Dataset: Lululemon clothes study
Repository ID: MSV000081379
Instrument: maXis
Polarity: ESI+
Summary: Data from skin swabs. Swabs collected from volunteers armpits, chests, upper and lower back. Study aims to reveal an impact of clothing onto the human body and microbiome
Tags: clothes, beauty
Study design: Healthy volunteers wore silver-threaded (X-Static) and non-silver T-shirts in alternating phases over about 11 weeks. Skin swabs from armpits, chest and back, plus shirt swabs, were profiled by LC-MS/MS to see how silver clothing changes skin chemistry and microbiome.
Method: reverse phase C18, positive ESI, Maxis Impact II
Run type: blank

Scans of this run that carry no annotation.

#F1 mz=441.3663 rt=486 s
441.3710 / 100 | 177.0941 / 33 | 184.8857 / 31 | 176.1546 / 29 | 190.9091 / 27 | 229.2048 / 27 | 123.1160 / 26 | 163.1156 / 25 | 163.1461 / 25 | 406.3603 / 23 | 223.0896 / 22 | 277.2136 / 22 | 405.3172 / 22 | 439.3442 / 22 | 239.2098 / 21 | 385.1863 / 21 | 234.1578 / 18 | 424.4333 / 17

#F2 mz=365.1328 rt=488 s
365.1354 / 100 | 184.8847 / 21 | 351.2424 / 19 | 273.9442 / 19 | 305.1319 / 15 | 363.2189 / 8 | 229.0662 / 5

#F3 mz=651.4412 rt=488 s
651.4422 / 100 | 337.0996 / 25 | 635.4321 / 18 | 463.3222 / 16 | 409.7839 / 14 | 354.1821 / 13 | 209.0867 / 12 | 637.4688 / 12 | 225.1020 / 12 | 531.6779 / 12 | 175.1464 / 11 | 203.0804 / 11 | 381.2801 / 11 | 393.1852 / 11 | 509.3616 / 11 | 648.5075 / 11 | 221.2256 / 10 | 311.2886 / 10

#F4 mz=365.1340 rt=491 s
365.1327 / 100 | 363.1896 / 32 | 223.1409 / 20 | 251.9708 / 16 | 363.2997 / 16 | 239.1336 / 15 | 253.0309 / 14 | 363.1440 / 11 | 96.8642 / 5

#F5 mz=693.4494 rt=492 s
693.4550 / 100 | 437.2100 / 14 | 505.3471 / 11 | 117.0932 / 8 | 691.5154 / 8 | 385.2110 / 8 | 483.3787 / 8 | 161.0953 / 8 | 199.1020 / 7 | 184.0738 / 6 | 185.0965 / 6 | 691.7964 / 6 | 211.0934 / 6 | 369.0195 / 6 | 485.3334 / 6 | 175.1350 / 6 | 233.1692 / 6 | 249.1935 / 6

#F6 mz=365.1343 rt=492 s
365.1373 / 100 | 136.1219 / 27 | 265.0334 / 24 | 243.0948 / 23 | 228.9524 / 17 | 231.0575 / 15 | 251.1180 / 15 | 362.9771 / 12 | 309.1324 / 11

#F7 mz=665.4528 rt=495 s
665.4590 / 100 | 663.4517 / 17 | 365.1425 / 10 | 421.3666 / 9 | 210.0845 / 9 | 209.0985 / 8 | 477.3558 / 8 | 533.3239 / 8 | 351.1830 / 8 | 410.2281 / 8 | 663.3433 / 8 | 329.2387 / 8 | 409.2116 / 8 | 499.2687 / 8 | 661.4692 / 8 | 261.1536 / 7 | 661.9968 / 7 | 165.1007 / 7

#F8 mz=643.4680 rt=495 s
625.4697 / 100 | 387.2365 / 72 | 233.1749 / 44 | 483.3636 / 43 | 313.2720 / 42 | 435.9579 / 39 | 227.1256 / 35 | 456.3976 / 31 | 277.1776 / 31 | 136.0451 / 29 | 484.3705 / 28 | 87.0480 / 27 | 641.3998 / 26 | 163.1108 / 25 | 555.8765 / 25 | 227.0786 / 24 | 229.1660 / 24 | 368.2772 / 24

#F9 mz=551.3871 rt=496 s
549.6222 / 100 | 548.6088 / 75 | 549.3726 / 72 | 357.2177 / 57 | 95.0092 / 55 | 208.9145 / 55 | 367.3266 / 50 | 107.0808 / 47 | 261.1120 / 45 | 299.3394 / 45 | 365.1390 / 45 | 527.9846 / 43 | 175.1257 / 42 | 447.3038 / 42 | 297.3297 / 40 | 298.3468 / 40 | 536.9869 / 40 | 320.1924 / 38

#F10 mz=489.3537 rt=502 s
489.3552 / 100 | 233.1114 / 33 | 487.3660 / 16 | 234.1128 / 15 | 251.1243 / 11 | 473.3174 / 11 | 225.1115 / 11 | 234.1324 / 11 | 158.9414 / 10 | 337.1014 / 9 | 250.0619 / 8 | 487.2744 / 8 | 236.1343 / 7 | 322.8707 / 7 | 487.3250 / 7 | 251.0517 / 7 | 305.1223 / 7 | 299.2063 / 6

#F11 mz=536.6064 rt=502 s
536.6120 / 100 | 221.1551 / 34 | 279.1542 / 26 | 177.0947 / 26 | 337.1197 / 26 | 495.2947 / 25 | 298.3383 / 22 | 249.1055 / 21 | 345.2490 / 21 | 117.0910 / 21 | 165.0855 / 20 | 191.1602 / 20 | 497.2778 / 20 | 167.1183 / 17 | 534.3767 / 17 | 409.3377 / 16 | 328.2064 / 15 | 429.2772 / 15

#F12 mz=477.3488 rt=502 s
477.3549 / 100 | 251.0423 / 13 | 254.0361 / 12 | 307.1188 / 12 | 427.0973 / 12 | 413.3605 / 11 | 159.0795 / 10 | 362.1921 / 10 | 419.2604 / 10 | 173.1522 / 9 | 364.1846 / 9 | 467.7147 / 9 | 237.2284 / 9 | 283.2719 / 8 | 375.2699 / 8 | 239.1151 / 7 | 475.3820 / 7 | 257.0540 / 6

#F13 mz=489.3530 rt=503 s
233.1143 / 100 | 489.3542 / 60 | 131.0906 / 24 | 305.1303 / 22 | 427.2757 / 21 | 443.2250 / 21 | 251.1220 / 19 | 321.1314 / 18 | 487.3464 / 18 | 400.8378 / 17 | 386.4718 / 16 | 383.3344 / 15 | 473.2670 / 15 | 434.3273 / 15 | 184.8831 / 14 | 235.1171 / 12 | 419.2414 / 12 | 487.3816 / 12

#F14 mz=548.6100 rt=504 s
548.6132 / 100 | 298.3494 / 36 | 545.3090 / 34 | 524.3229 / 31 | 175.1343 / 27 | 546.5965 / 26 | 97.1037 / 23 | 363.3426 / 23 | 123.0504 / 21 | 277.1458 / 21 | 317.0192 / 20 | 150.9897 / 19 | 269.8640 / 19 | 347.2920 / 19 | 365.1327 / 19 | 105.0630 / 19 | 296.3302 / 19 | 528.7692 / 19

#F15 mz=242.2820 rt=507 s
242.2847 / 100 | 241.0494 / 31 | 241.1037 / 26 | 242.2350 / 25 | 241.1886 / 20

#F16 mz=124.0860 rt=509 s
124.0863 / 100 | 124.1192 / 22 | 124.0340 / 14 | 123.1029 / 13 | 123.0874 / 12

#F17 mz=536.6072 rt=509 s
536.6110 / 100 | 534.3755 / 40 | 255.1638 / 18 | 113.0577 / 17 | 163.1133 / 17 | 239.1640 / 16 | 533.3759 / 16 | 490.9823 / 16 | 491.3839 / 16 | 406.2526 / 14 | 85.1025 / 14 | 190.8929 / 14 | 267.1576 / 13 | 173.1258 / 13 | 179.1010 / 13 | 271.3206 / 13 | 337.1083 / 13 | 422.8150 / 13

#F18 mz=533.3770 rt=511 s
533.3831 / 100 | 531.3683 / 20 | 213.1113 / 18 | 293.1767 / 17 | 265.1135 / 16 | 191.1788 / 15 | 298.3378 / 13 | 192.1051 / 13 | 318.1705 / 13 | 447.2939 / 13 | 531.3240 / 13 | 413.3186 / 12 | 95.0846 / 12 | 228.1237 / 12 | 249.1109 / 12 | 263.1328 / 9 | 93.0354 / 8 | 237.2119 / 8

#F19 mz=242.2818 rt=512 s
242.2827 / 100 | 241.1393 / 27 | 241.0682 / 22 | 241.1047 / 18

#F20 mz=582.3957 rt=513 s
582.4031 / 100 | 503.3546 / 11 | 101.0741 / 10 | 117.0899 / 9 | 327.2228 / 9 | 173.1560 / 9 | 245.1520 / 9 | 415.7861 / 9 | 115.0914 / 9 | 171.0833 / 9 | 387.2703 / 9 | 81.0333 / 9 | 185.1320 / 8 | 193.1219 / 8 | 107.0872 / 8 | 214.1544 / 8 | 579.9333 / 8 | 580.6673 / 8

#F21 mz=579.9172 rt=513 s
577.4125 / 100 | 578.4036 / 90 | 272.7009 / 88 | 101.0721 / 77 | 249.2128 / 77 | 313.2643 / 73 | 330.2414 / 73 | 173.1611 / 71 | 503.2607 / 71 | 115.1115 / 69 | 390.2506 / 69 | 214.1107 / 65 | 496.3377 / 65 | 366.1375 / 60 | 243.1698 / 56 | 463.3886 / 56 | 153.0964 / 54 | 164.0716 / 54

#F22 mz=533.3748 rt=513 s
533.3795 / 100 | 229.2029 / 10 | 336.1959 / 10 | 115.1085 / 9 | 111.0806 / 8 | 501.0295 / 7 | 116.1128 / 7 | 531.4141 / 7 | 149.0066 / 6 | 175.1393 / 5 | 526.8378 / 5 | 226.9383 / 5 | 488.7095 / 5 | 284.3393 / 5 | 447.2710 / 5 | 531.3268 / 5 | 307.1089 / 5 | 422.8900 / 5

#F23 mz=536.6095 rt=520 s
536.6094 / 100 | 151.1092 / 21 | 413.2069 / 18 | 299.3098 / 18 | 534.3463 / 16 | 265.2508 / 15 | 281.2946 / 15 | 519.4445 / 14 | 282.2821 / 13 | 220.1347 / 12 | 351.1391 / 12 | 81.0695 / 12 | 257.0286 / 12 | 533.3938 / 12 | 534.4246 / 12 | 220.2174 / 11 | 419.2851 / 11 | 298.3354 / 10

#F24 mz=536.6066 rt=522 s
536.6143 / 100 | 127.0698 / 16 | 298.3437 / 15 | 231.0333 / 14 | 249.1590 / 14 | 279.1626 / 13 | 225.1415 / 12 | 250.1218 / 12 | 284.3287 / 11 | 407.4020 / 11 | 237.1116 / 10 | 256.3011 / 10 | 282.2719 / 10 | 313.3625 / 10 | 473.2915 / 10 | 281.3012 / 9 | 390.4506 / 9 | 531.9091 / 9

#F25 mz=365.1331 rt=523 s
365.1377 / 100 | 158.9716 / 23 | 226.1497 / 21 | 191.1603 / 17 | 347.2243 / 17 | 363.2505 / 17 | 168.8684 / 17 | 184.8826 / 17 | 363.2125 / 16 | 252.8727 / 15 | 349.1901 / 14 | 257.0127 / 13 | 163.1111 / 10 | 257.2170 / 8

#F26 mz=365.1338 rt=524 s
365.1354 / 100 | 320.8669 / 46 | 147.1141 / 19

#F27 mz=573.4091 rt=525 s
317.1671 / 100 | 573.4143 / 65 | 318.1767 / 23 | 261.1094 / 16 | 570.3965 / 15 | 571.0618 / 15 | 365.1398 / 14 | 455.1306 / 13 | 571.4616 / 12 | 299.1621 / 11 | 115.9648 / 11 | 217.0787 / 11 | 306.1743 / 11 | 301.0077 / 10 | 411.3636 / 10 | 570.0961 / 9 | 289.1447 / 9 | 377.2910 / 9

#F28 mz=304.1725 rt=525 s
113.0593 / 100 | 287.1549 / 27 | 138.9082 / 20 | 216.8822 / 19 | 243.8846 / 15 | 269.1738 / 12 | 302.1663 / 12 | 244.8808 / 10

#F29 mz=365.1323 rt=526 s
365.1343 / 100 | 251.1655 / 28 | 339.3688 / 22 | 363.2315 / 20 | 363.3948 / 19 | 217.1430 / 16 | 362.3591 / 11 | 312.9609 / 10 | 347.1835 / 9 | 363.2809 / 9

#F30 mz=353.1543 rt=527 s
353.1556 / 100 | 351.2118 / 24 | 188.0615 / 16 | 291.1524 / 14 | 351.2621 / 11 | 351.3107 / 11 | 351.4077 / 11 | 284.7823 / 8

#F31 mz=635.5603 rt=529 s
635.5594 / 100 | 99.0781 / 43 | 447.2971 / 37 | 175.1341 / 33 | 157.1240 / 32 | 633.4768 / 32 | 173.1546 / 31 | 117.0912 / 31 | 115.1115 / 29 | 633.4272 / 28 | 367.2671 / 26 | 439.2832 / 23 | 543.3932 / 23 | 101.0980 / 22 | 505.3308 / 21 | 545.3912 / 21 | 496.3376 / 20 | 563.3799 / 19

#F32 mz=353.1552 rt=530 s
353.1562 / 100 | 258.1213 / 21 | 313.0379 / 19 | 217.0634 / 17 | 351.2053 / 15 | 350.1578 / 7

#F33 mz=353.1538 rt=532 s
353.1562 / 100 | 351.2007 / 41 | 165.1187 / 27 | 333.1820 / 26 | 87.0406 / 19 | 351.2468 / 16 | 179.1357 / 14 | 245.7691 / 5

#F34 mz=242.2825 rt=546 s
242.2835 / 100 | 225.1132 / 14

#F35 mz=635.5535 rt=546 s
635.5536 / 100 | 612.8981 / 52 | 438.2625 / 51 | 293.1964 / 46 | 400.2562 / 44 | 390.2503 / 43 | 159.1363 / 38 | 186.1182 / 35 | 266.8569 / 35 | 447.2937 / 35 | 563.3849 / 32 | 380.1714 / 31 | 623.0732 / 31 | 409.2426 / 29 | 622.4172 / 29 | 633.4645 / 28 | 231.1994 / 28 | 305.8723 / 28

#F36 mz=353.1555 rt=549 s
353.1527 / 100 | 351.2161 / 53 | 334.3027 / 33 | 108.0909 / 23 | 215.1460 / 23 | 216.9198 / 23 | 351.3665 / 23 | 309.0902 / 22 | 113.0578 / 18 | 165.0931 / 17 | 315.9446 / 16 | 351.1574 / 15 | 282.8396 / 12 | 337.0794 / 12 | 351.1891 / 12

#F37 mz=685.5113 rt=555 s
173.1554 / 100 | 175.1347 / 69 | 282.2770 / 66 | 115.1097 / 62 | 109.0786 / 45 | 175.1678 / 44 | 243.8496 / 42 | 299.0613 / 42 | 101.0918 / 40 | 281.0537 / 39 | 117.0893 / 37 | 429.2108 / 36 | 269.2482 / 35 | 297.0845 / 33 | 303.0211 / 33 | 364.3134 / 33 | 543.3948 / 33 | 355.0739 / 31

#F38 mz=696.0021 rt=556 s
117.0922 / 100 | 173.1534 / 58 | 233.1757 / 58 | 305.2057 / 54 | 267.1155 / 50 | 261.1024 / 49 | 379.2073 / 47 | 175.1346 / 46 | 141.0898 / 44 | 307.2548 / 44 | 330.7439 / 44 | 321.1909 / 42 | 688.0057 / 42 | 696.0046 / 42 | 366.2701 / 40 | 199.1216 / 38 | 273.1971 / 38 | 99.0420 / 37

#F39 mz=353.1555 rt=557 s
353.1577 / 100 | 351.2133 / 56 | 103.0778 / 21 | 317.1777 / 20 | 223.1289 / 19 | 307.1607 / 19 | 334.3028 / 19 | 287.1328 / 18 | 114.9951 / 17 | 333.1968 / 14

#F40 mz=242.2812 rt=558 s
242.2833 / 100 | 242.1021 / 27 | 241.1021 / 10 | 242.1361 / 10 | 242.0804 / 9 | 241.0682 / 8

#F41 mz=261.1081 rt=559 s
261.1071 / 100 | 202.1057 / 28 | 113.0620 / 24 | 227.1628 / 16 | 220.1640 / 9 | 243.1226 / 9

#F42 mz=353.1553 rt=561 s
353.1598 / 100 | 351.2235 / 50 | 266.9864 / 22 | 351.1364 / 22 | 309.0249 / 19 | 351.1832 / 17 | 209.0794 / 16 | 351.2670 / 16 | 237.0479 / 15 | 217.0703 / 14 | 337.2087 / 13 | 337.1612 / 8 | 164.1765 / 5 | 332.2173 / 5

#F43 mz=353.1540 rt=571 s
353.1570 / 100 | 351.2113 / 43 | 218.9244 / 31 | 351.1159 / 23 | 335.2205 / 20 | 351.3361 / 19 | 216.9224 / 16 | 351.0786 / 16 | 351.1526 / 16 | 183.0993 / 15 | 333.7636 / 5

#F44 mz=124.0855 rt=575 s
124.0866 / 100 | 105.9503 / 10

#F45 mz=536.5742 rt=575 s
536.5771 / 100 | 284.2904 / 7 | 298.3442 / 7 | 310.3553 / 7 | 369.1760 / 5 | 143.1075 / 5 | 241.0249 / 5 | 284.3321 / 5 | 302.2970 / 5 | 207.0963 / 5 | 235.0642 / 4 | 367.1584 / 4 | 444.8262 / 4 | 285.3045 / 4 | 367.1089 / 4 | 518.8040 / 4 | 534.5942 / 4 | 167.8165 / 4

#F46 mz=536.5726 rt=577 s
536.5779 / 100 | 298.3418 / 10 | 284.2935 / 10 | 285.2897 / 6 | 138.9102 / 6 | 207.1135 / 5 | 265.1110 / 5 | 268.1678 / 5 | 354.3853 / 4 | 341.3560 / 4 | 454.9001 / 4 | 534.5437 / 4 | 283.2851 / 4 | 299.3026 / 4 | 326.3365 / 4 | 282.2805 / 4 | 399.1833 / 4 | 160.1916 / 3

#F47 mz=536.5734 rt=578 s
536.5778 / 100 | 284.2931 / 10 | 298.3434 / 9 | 533.3796 / 8 | 250.1154 / 7 | 300.3095 / 7 | 352.1807 / 6 | 285.3119 / 6 | 286.1516 / 6 | 303.1496 / 6 | 382.4018 / 5 | 406.3333 / 5 | 282.2820 / 5 | 284.2346 / 5 | 326.3546 / 5 | 368.9964 / 5 | 533.7246 / 4 | 310.3064 / 4

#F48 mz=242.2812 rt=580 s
242.2839 / 100 | 109.8538 / 6

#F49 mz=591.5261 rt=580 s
591.5332 / 100 | 337.1051 / 26 | 589.3978 / 24 | 589.5151 / 24 | 254.1631 / 23 | 576.9819 / 23 | 254.8239 / 20 | 259.0983 / 19 | 277.0984 / 19 | 422.9630 / 19 | 533.4626 / 18 | 355.3121 / 18 | 548.5068 / 18 | 588.5602 / 18 | 588.8819 / 18 | 251.2379 / 17 | 303.1185 / 16 | 589.3485 / 15

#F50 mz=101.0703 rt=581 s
101.0697 / 100

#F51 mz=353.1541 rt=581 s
353.1573 / 100 | 351.2133 / 23 | 226.9740 / 18 | 123.0788 / 13 | 175.1337 / 12 | 218.9190 / 12 | 351.1465 / 11

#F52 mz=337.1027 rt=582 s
337.1045 / 100 | 151.1019 / 6 | 335.1836 / 5 | 319.2811 / 5 | 335.2285 / 4 | 319.1886 / 4 | 321.2947 / 4 | 296.2273 / 4 | 333.0153 / 3 | 320.2497 / 2 | 139.8649 / 1

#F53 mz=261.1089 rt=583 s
261.1118 / 100 | 227.1721 / 26 | 244.1455 / 25 | 207.1396 / 23 | 144.1148 / 12

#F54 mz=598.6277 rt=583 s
598.6285 / 100 | 506.5772 / 28 | 175.1312 / 24 | 348.2901 / 24 | 507.5695 / 21 | 296.3405 / 20 | 450.5067 / 20 | 539.4499 / 19 | 337.1090 / 19 | 428.8856 / 18 | 283.1581 / 17 | 269.3011 / 16 | 268.2943 / 15 | 322.3415 / 15 | 350.2664 / 15 | 561.3845 / 15 | 167.0720 / 14 | 583.5783 / 14

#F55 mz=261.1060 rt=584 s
261.1082 / 100 | 125.0820 / 16 | 113.0579 / 14 | 90.9842 / 11

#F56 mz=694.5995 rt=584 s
694.6063 / 100 | 173.1523 / 37 | 295.2613 / 30 | 119.0907 / 26 | 666.6846 / 25 | 311.2932 / 23 | 349.1679 / 22 | 184.8908 / 21 | 668.1302 / 21 | 547.3698 / 20 | 115.1128 / 19 | 399.1322 / 19 | 438.3447 / 19 | 580.7051 / 19 | 617.4185 / 19 | 405.1664 / 18 | 692.6370 / 18 | 266.2508 / 17

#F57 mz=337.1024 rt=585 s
337.1058 / 100 | 335.2195 / 11 | 101.0500 / 6 | 335.1740 / 4 | 313.9482 / 3 | 329.7528 / 3

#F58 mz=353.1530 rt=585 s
353.1551 / 100 | 286.9880 / 22 | 275.1628 / 21 | 275.1166 / 21 | 189.1639 / 20 | 295.1180 / 18 | 351.1814 / 17 | 284.8329 / 17 | 351.2162 / 14 | 351.2997 / 10

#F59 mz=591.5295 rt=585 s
591.5272 / 100 | 256.9489 / 22 | 262.0045 / 21 | 371.2305 / 19 | 251.1214 / 18 | 589.4771 / 18 | 298.2738 / 17 | 588.4283 / 15 | 309.1467 / 14 | 277.1352 / 13 | 394.4553 / 13 | 241.1088 / 12 | 282.9773 / 12 | 338.1118 / 12 | 588.3801 / 12 | 589.3417 / 12 | 536.2080 / 8 | 583.6315 / 6

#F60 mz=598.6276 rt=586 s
598.6307 / 100 | 506.5555 / 43 | 90.9767 / 23 | 91.0546 / 20 | 294.3385 / 20 | 369.1767 / 20 | 268.3117 / 19 | 411.0806 / 18 | 365.1433 / 16 | 507.5605 / 16 | 359.0121 / 15 | 538.4192 / 15 | 427.1143 / 14 | 200.1207 / 12 | 581.3869 / 12 | 581.4542 / 11 | 584.2860 / 11 | 275.2751 / 10

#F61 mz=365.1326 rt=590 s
365.1346 / 100 | 363.1641 / 12 | 297.2415 / 11 | 320.1949 / 11 | 216.0664 / 9 | 299.1915 / 8 | 195.0559 / 7 | 331.3081 / 6 | 350.2426 / 5

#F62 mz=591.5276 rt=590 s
591.5281 / 100 | 258.8955 / 15 | 251.0287 / 14 | 467.0630 / 14 | 365.1454 / 13 | 589.3487 / 13 | 589.4406 / 13 | 229.0028 / 11 | 588.8895 / 11 | 285.0131 / 10 | 342.2423 / 10 | 588.3918 / 10 | 589.4067 / 8 | 243.2243 / 8 | 521.1822 / 8 | 425.2130 / 4

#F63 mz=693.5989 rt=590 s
693.5983 / 100 | 691.7853 / 39 | 173.1562 / 31 | 690.6248 / 24 | 191.0301 / 21 | 312.2941 / 19 | 349.2445 / 19 | 251.1266 / 19 | 690.7827 / 17 | 115.1015 / 17 | 289.2450 / 17 | 312.3257 / 17 | 665.4944 / 17 | 690.5388 / 17 | 691.7434 / 17 | 635.5842 / 16 | 691.4395 / 16 | 283.2675 / 15

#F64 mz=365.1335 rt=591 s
365.1341 / 100 | 165.0748 / 12 | 246.9908 / 11 | 251.1299 / 11 | 151.0965 / 10 | 243.1003 / 10 | 299.1400 / 10 | 301.9503 / 9 | 362.7257 / 9 | 363.1848 / 9 | 252.0902 / 9 | 347.1897 / 6 | 263.1426 / 5

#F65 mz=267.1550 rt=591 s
267.1532 / 100 | 179.0980 / 33 | 187.0764 / 30 | 222.9618 / 25 | 265.1429 / 24 | 251.1204 / 18 | 198.8598 / 16

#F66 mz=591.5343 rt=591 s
591.5276 / 100 | 283.2812 / 29 | 589.3685 / 27 | 240.2675 / 21 | 532.4772 / 21 | 265.2012 / 20 | 407.1878 / 20 | 222.1121 / 18 | 396.9534 / 17 | 589.4879 / 17 | 589.5522 / 17 | 235.1340 / 16 | 588.3777 / 16 | 217.0806 / 15 | 342.3273 / 15 | 521.7510 / 15 | 576.3298 / 15 | 526.6799 / 12

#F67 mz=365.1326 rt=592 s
365.1367 / 100 | 347.3013 / 14 | 80.8954 / 10 | 90.9821 / 10 | 325.2002 / 10 | 237.0712 / 9 | 347.3273 / 9 | 198.8544 / 8 | 148.9379 / 8 | 184.8848 / 8 | 349.1929 / 7 | 319.2091 / 7 | 197.0807 / 6 | 81.0298 / 6 | 243.0974 / 6 | 349.1036 / 6 | 308.9707 / 6 | 363.2268 / 6

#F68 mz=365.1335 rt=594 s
365.1340 / 100 | 114.0636 / 27 | 363.1848 / 27 | 203.0665 / 25 | 243.1023 / 21 | 206.8613 / 18 | 363.2422 / 18 | 305.1358 / 17 | 307.1394 / 17 | 329.1664 / 16 | 362.8248 / 16

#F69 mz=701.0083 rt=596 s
701.0156 / 100 | 698.4892 / 73 | 699.4891 / 43 | 173.1507 / 35 | 562.4203 / 32 | 698.4292 / 32 | 698.9905 / 31 | 127.1415 / 30 | 387.2319 / 30 | 115.1066 / 29 | 437.7814 / 29 | 235.0796 / 28 | 666.7042 / 28 | 699.4548 / 28 | 194.1536 / 27 | 554.8632 / 27 | 81.0299 / 26 | 185.1289 / 26

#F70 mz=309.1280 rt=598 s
309.1289 / 100 | 212.9146 / 17 | 258.8678 / 15 | 273.8858 / 15 | 242.9305 / 14 | 90.9747 / 14 | 84.9209 / 13 | 240.9264 / 12 | 268.9057 / 12 | 286.9276 / 12 | 200.8623 / 11 | 290.8944 / 11 | 181.8704 / 9 | 218.8788 / 9 | 286.8564 / 9 | 261.8917 / 7

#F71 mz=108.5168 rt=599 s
98.9609 / 100 | 101.0059 / 78 | 97.0289 / 64 | 96.0116 / 61 | 98.0142 / 59 | 89.9587 / 55 | 87.0050 / 52 | 97.0074 / 52 | 88.0019 / 48 | 99.0104 / 47 | 100.0156 / 44 | 84.0021 / 39 | 92.9494 / 34

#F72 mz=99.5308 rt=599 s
88.0064 / 100 | 97.0108 / 90 | 79.0150 / 78 | 91.0298 / 67 | 97.0293 / 67 | 85.9978 / 65 | 97.1329 / 60 | 96.9819 / 48 | 91.0051 / 41 | 74.9359 / 36 | 88.0282 / 36 | 97.9531 / 36

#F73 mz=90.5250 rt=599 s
88.0224 / 100 | 79.0188 / 40 | 79.5223 / 33 | 90.5232 / 28
